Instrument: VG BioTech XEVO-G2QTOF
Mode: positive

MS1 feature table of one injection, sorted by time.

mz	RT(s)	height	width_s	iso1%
97.966	3	3.1e2	1	-
113.961	3	4.5e2	1	-
163.936	4	3.0e2	1	-
186.953	5	7.2e2	1	-
145.927	5	3.7e2	2	-
97.968	5	3.4e2	3	-
182.986	6	4.5e2	1	-
182.983	6	6.2e2	1	15
117.934	6	3.4e2	3	-
135.945	6	8.7e2	11	-
163.940	7	3.6e2	1	-
128.954	7	4.0e2	1	-
182.985	7	4.1e2	1	-
143.959	7	3.9e2	3	-
159.968	7	4.0e2	1	-
163.943	8	3.2e2	1	-
186.956	8	7.9e2	5	17
182.984	8	5.6e2	1	-
163.940	9	3.7e2	2	-
186.956	10	7.6e2	4	-
139.962	10	3.0e2	1	-
143.961	10	4.1e2	1	-
159.966	10	4.3e2	3	-
97.966	11	3.6e2	1	-
163.940	12	4.1e2	3	-
113.963	12	5.2e2	2	-
117.934	13	4.0e2	1	-
186.956	14	8.3e2	2	-
159.964	14	4.2e2	2	-
182.986	14	4.8e2	2	-
186.959	15	5.1e2	1	-
159.966	15	3.2e2	3	-
163.937	16	3.6e2	1	-
182.985	16	4.7e2	1	-
118.938	16	3.6e2	1	-
143.960	16	3.4e2	1	-
113.965	16	3.4e2	2	-
163.940	17	3.7e2	3	-
182.983	17	5.4e2	3	-
128.948	17	5.2e2	1	-
143.957	17	3.1e2	1	-
143.960	18	3.5e2	1	-
145.929	18	3.2e2	2	-
163.943	20	3.7e2	3	-
118.943	20	4.6e2	3	-
186.953	20	5.7e2	1	-
159.967	20	4.0e2	2	-
113.963	21	5.7e2	3	-
97.969	21	3.0e2	1	-
182.985	21	6.5e2	3	-
186.960	22	5.2e2	1	-
143.958	22	3.3e2	3	-
113.965	22	4.6e2	2	-
118.942	23	4.4e2	3	-
135.949	23	4.6e2	1	-
186.956	23	7.6e2	4	-
182.987	24	5.2e2	3	-
163.937	24	3.2e2	1	-
159.966	25	3.5e2	3	15
117.934	26	3.4e2	1	-
135.943	26	5.6e2	1	-
182.982	27	3.1e2	1	-
128.950	28	7.8e2	3	3
186.956	28	6.9e2	3	-
159.966	29	3.2e2	2	-
186.956	30	8.5e2	2	-
143.959	30	3.3e2	4	-
117.935	31	3.6e2	1	-
159.962	31	3.8e2	1	-
159.967	31	3.5e2	1	-
163.942	31	4.4e2	3	-
186.959	32	6.3e2	1	-
113.963	32	6.1e2	3	11
182.984	33	5.5e2	3	9
163.939	34	4.5e2	5	-
118.945	34	3.3e2	3	-
113.960	34	3.6e2	1	-
186.953	34	6.5e2	1	-
186.964	35	3.2e2	1	-
128.950	35	7.1e2	8	-
186.956	35	7.3e2	2	-
143.958	35	3.4e2	1	-
145.928	37	3.2e2	1	-
135.944	37	7.4e2	1	-
163.941	37	4.0e2	1	-
117.933	37	3.5e2	1	-
117.936	38	3.8e2	0	-
163.938	38	4.7e2	1	-
182.985	38	5.0e2	2	12
186.956	39	6.3e2	3	-
143.958	39	3.6e2	1	-
113.964	40	4.1e2	4	-
186.955	41	6.4e2	2	-
128.950	41	5.6e2	1	-
97.969	41	3.2e2	0	-
203.920	42	4.2e2	1	-
73.529	43	4.5e2	1	-
269.953	43	6.3e2	1	-
296.947	43	5.0e2	1	-
100.022	43	3.0e2	1	-
638.868	43	3.7e2	0	-
240.951	43	3.1e2	1	-
271.948	43	4.3e2	1	-
287.965	43	3.0e2	1	-
288.955	43	4.7e2	1	-
610.883	43	3.3e2	1	-
220.981	44	8.1e2	2	-
497.917	44	4.4e2	1	-
240.918	44	4.0e2	1	-
297.945	44	3.6e2	1	-
263.941	44	3.5e2	1	-
451.915	44	3.2e2	1	-
354.933	44	5.8e2	1	-
66.018	44	5.7e2	2	-
240.913	44	3.3e2	1	-
228.961	44	3.2e2	0	-
204.971	44	6.3e2	1	-
107.001	44	5.4e2	4	-
584.897	44	5.4e2	2	-
868.832	44	3.1e2	1	-
450.904	44	7.2e2	2	-
354.926	44	6.7e2	1	-
227.985	44	5.9e2	2	-
498.906	44	5.7e2	1	-
496.919	44	4.2e2	1	-
613.898	44	3.8e2	1	-
452.894	44	3.7e2	1	-
272.948	44	3.2e2	1	-
309.973	44	3.0e2	2	-
526.904	44	8.7e2	2	-
115.988	44	8.5e2	4	-
87.993	44	7.9e2	2	-
82.014	44	6.6e2	3	-
243.002	44	4.3e2	3	-
754.858	44	3.8e2	1	65
610.902	44	3.6e2	1	-
298.943	44	4.6e2	1	-
582.886	44	3.2e2	1	-
386.923	44	6.6e2	2	-
219.985	44	6.1e2	3	-
754.876	44	3.8e2	1	-
287.960	45	5.0e2	1	-
413.866	45	3.8e2	2	-
240.955	45	3.7e2	1	-
355.934	45	3.2e2	2	-
94.546	45	3.2e2	1	-
451.900	45	3.2e2	2	-
525.891	45	4.3e2	1	-
356.931	45	4.3e2	1	-
158.013	45	3.9e2	3	-
527.892	45	3.7e2	1	-
423.955	45	3.4e2	1	-
100.024	45	3.3e2	3	-
88.990	45	8.3e2	4	-
641.907	45	5.8e2	1	-
611.884	45	4.2e2	2	-
106.004	45	4.2e2	2	-
240.949	45	3.5e2	1	-
527.914	45	3.3e2	1	-
452.900	45	6.0e2	1	-
386.918	45	4.9e2	2	-
497.908	45	4.7e2	1	-
263.934	45	4.6e2	2	-
185.958	45	4.3e2	2	-
297.946	45	4.2e2	2	-
585.895	45	4.1e2	1	-
524.913	45	3.7e2	2	-
272.942	45	3.6e2	1	-
228.965	45	3.4e2	1	-
83.038	45	3.1e2	2	-
82.537	45	7.6e2	3	-
525.911	45	5.6e2	2	-
498.915	45	5.2e2	1	-
611.893	45	5.2e2	1	-
582.895	45	4.8e2	2	-
157.017	45	4.5e2	4	-
610.889	45	4.5e2	1	-
613.890	45	4.4e2	1	-
526.913	45	4.1e2	1	-
497.901	45	3.5e2	1	-
232.927	45	3.3e2	0	-
525.903	45	5.5e2	1	-
265.930	45	5.4e2	1	-
354.934	45	5.4e2	1	-
612.887	45	5.2e2	3	-
583.893	45	4.7e2	2	-
450.890	45	3.7e2	1	-
265.014	45	7.2e2	1	-
204.967	45	5.4e2	2	-
146.163	45	5.2e2	1	-
496.913	45	5.1e2	1	-
288.960	45	4.7e2	2	-
272.947	45	3.0e2	1	-
314.958	45	6.6e2	1	-
468.915	45	3.5e2	1	-
228.969	45	4.0e2	1	-
263.928	45	3.7e2	1	-
612.897	45	3.3e2	1	-
298.947	45	3.3e2	1	-
497.917	45	3.2e2	1	-
413.874	46	4.8e2	1	-
267.930	46	4.0e2	1	-
411.912	46	3.3e2	2	-
414.917	46	3.1e2	2	-
240.920	46	4.6e2	2	-
82.016	46	4.0e2	1	-
160.990	46	3.6e2	1	-
203.974	46	8.5e2	1	-
385.927	46	6.7e2	1	-
133.997	46	4.8e2	1	-
354.930	46	3.1e2	1	-
526.898	46	5.9e2	1	50
149.952	46	5.7e2	3	-
263.937	46	6.1e2	1	-
149.954	46	5.7e2	1	-
204.964	46	4.5e2	1	-
496.908	46	4.2e2	1	-
151.950	46	3.4e2	3	-
242.916	46	3.7e2	3	-
386.926	46	4.1e2	1	-
242.003	46	5.6e2	1	-
204.972	46	3.0e2	1	-
352.884	47	5.2e2	1	-
351.882	47	3.4e2	1	-
329.061	47	3.1e2	1	-
323.873	47	4.4e2	1	-
351.894	47	3.7e2	0	-
324.861	47	5.0e2	1	-
602.763	47	3.8e2	1	-
742.675	47	4.9e2	1	-
994.572	47	4.0e2	1	-
604.760	47	3.0e2	1	-
626.702	48	6.1e2	1	-
656.703	48	6.1e2	1	29
994.546	48	4.8e2	1	-
824.630	48	3.5e2	2	-
908.594	48	3.4e2	1	44
658.733	48	3.3e2	1	-
740.681	48	6.9e2	1	-
207.890	48	3.8e2	1	-
742.692	48	3.2e2	1	-
321.874	48	5.7e2	1	-
1020.528	48	3.7e2	1	84
462.763	48	8.1e2	1	-
630.689	48	3.2e2	1	-
880.554	48	7.5e2	1	-
1216.447	48	5.3e2	1	49
1004.524	48	4.3e2	1	-
1468.329	48	4.3e2	1	-
712.636	48	4.1e2	1	-
1049.483	48	3.9e2	1	-
920.549	48	3.6e2	1	-
1342.341	48	3.1e2	0	-
712.667	48	7.2e2	1	-
1005.489	48	4.2e2	1	-
376.816	48	3.8e2	1	-
714.657	49	4.2e2	1	-
1300.431	49	3.3e2	1	-
936.569	49	3.0e2	1	-
1047.521	49	6.8e2	1	-
881.569	49	5.1e2	1	-
1385.334	49	4.0e2	1	-
923.546	49	4.0e2	2	-
1440.343	49	3.3e2	2	-
1174.415	49	3.3e2	1	-
1301.385	49	7.4e2	2	-
1257.406	49	5.4e2	2	-
1382.347	49	5.0e2	2	94
459.785	49	4.4e2	1	-
1215.433	49	8.0e2	2	-
882.568	49	6.2e2	2	-
1298.384	49	5.9e2	1	66
796.649	49	4.2e2	1	-
293.850	49	4.0e2	1	-
1218.455	49	3.8e2	1	-
1008.020	49	3.2e2	1	-
1131.967	49	3.2e2	1	-
1050.530	49	3.1e2	1	-
1134.458	49	7.1e2	1	-
1343.364	49	5.2e2	1	-
1088.489	49	5.0e2	2	-
879.596	49	4.9e2	1	-
1091.461	49	4.8e2	1	76
1217.377	49	3.8e2	1	-
1427.310	49	3.5e2	1	-
1172.431	49	3.4e2	1	-
1090.010	49	3.0e2	1	-
1049.504	49	8.7e2	1	-
1384.328	49	8.6e2	1	-
1091.479	49	8.2e2	2	45
1299.388	49	8.1e2	1	-
796.595	49	7.1e2	1	-
1302.395	49	6.5e2	1	-
1134.443	49	6.4e2	1	28
920.568	49	5.8e2	1	-
1134.481	49	4.3e2	1	-
1216.936	49	4.2e2	1	141
965.042	49	3.6e2	1	-
1047.987	49	3.4e2	1	-
1356.366	49	3.2e2	1	-
210.882	49	7.7e2	2	-
882.586	49	6.8e2	0	-
1299.366	49	6.6e2	1	-
1214.452	49	5.2e2	1	-
1386.364	49	4.3e2	1	-
1132.949	49	4.3e2	0	-
881.583	49	4.0e2	2	-
1133.493	49	3.7e2	1	-
1340.355	49	3.4e2	1	-
1007.016	49	3.4e2	1	-
1172.451	49	3.3e2	2	-
1425.334	49	3.1e2	1	-
1302.376	49	6.1e2	2	26
1468.272	49	5.4e2	1	86
1426.312	49	4.6e2	1	-
921.540	49	4.5e2	1	-
1470.292	49	4.3e2	1	-
1091.506	49	4.0e2	2	-
1328.374	49	3.5e2	1	-
965.565	49	3.2e2	1	-
376.805	49	8.5e2	2	-
1175.425	49	7.4e2	1	-
1259.390	49	6.7e2	1	56
1298.401	49	6.0e2	1	-
1341.367	49	6.0e2	2	-
1257.386	49	5.1e2	1	-
1342.392	49	4.4e2	1	-
1467.300	49	4.3e2	2	-
543.751	49	4.1e2	1	-
1301.413	49	3.8e2	1	-
964.045	49	3.6e2	1	-
1496.948	49	3.3e2	1	-
1089.981	49	3.0e2	1	-
1386.343	50	6.6e2	2	-
1174.472	50	4.9e2	1	-
1427.333	50	4.8e2	1	62
1130.495	50	4.6e2	1	-
1173.438	50	7.3e2	1	-
630.691	50	4.8e2	1	-
1090.446	50	3.9e2	1	-
455.975	50	3.0e2	1	-
1005.509	50	6.3e2	1	-
798.613	50	4.6e2	0	-
1343.383	50	4.3e2	1	38
1215.933	50	4.1e2	1	-
1425.316	50	3.7e2	1	-
1217.450	50	3.6e2	1	-
461.773	50	3.5e2	1	-
922.554	50	8.2e2	2	-
1258.400	50	8.0e2	1	-
1219.425	50	3.5e2	1	66
1004.493	50	3.5e2	1	-
1425.356	50	3.3e2	1	-
1466.298	50	3.1e2	1	-
603.769	50	6.2e2	1	-
623.900	50	4.1e2	1	-
517.815	50	6.1e2	1	-
293.849	50	4.6e2	1	-
235.913	50	4.6e2	1	-
519.813	50	3.5e2	1	-
211.082	50	6.2e2	1	-
487.796	50	4.0e2	1	-
532.694	50	4.0e2	1	-
433.852	50	3.2e2	1	-
517.807	50	8.4e2	1	-
534.706	50	7.3e2	1	-
265.926	50	7.1e2	1	-
207.892	50	5.4e2	0	-
249.927	50	5.3e2	1	-
501.817	50	4.6e2	1	-
433.844	50	4.5e2	1	-
499.791	50	4.3e2	1	-
448.746	50	3.5e2	1	-
151.951	51	6.6e2	1	-
282.815	51	6.4e2	1	-
319.874	51	6.3e2	1	-
644.802	51	4.2e2	1	-
474.875	51	3.7e2	1	-
392.910	51	7.3e2	1	-
558.841	51	6.6e2	0	-
450.732	51	5.1e2	1	-
212.845	51	7.4e2	0	-
308.944	51	3.1e2	1	-
158.082	51	6.5e2	2	-
207.206	51	5.7e2	1	-
380.063	51	4.7e2	2	-
195.978	51	6.1e2	1	-
321.847	51	5.5e2	0	-
114.894	51	5.2e2	1	-
374.908	51	5.2e2	1	-
114.890	51	6.2e2	1	-
337.858	51	4.2e2	1	-
106.086	51	3.7e2	1	-
143.089	51	3.7e2	2	-
140.070	51	7.4e2	1	-
342.102	51	7.3e2	1	-
296.067	51	7.2e2	1	-
175.118	51	5.8e2	1	-
432.923	51	4.2e2	0	-
221.022	51	3.1e2	0	-
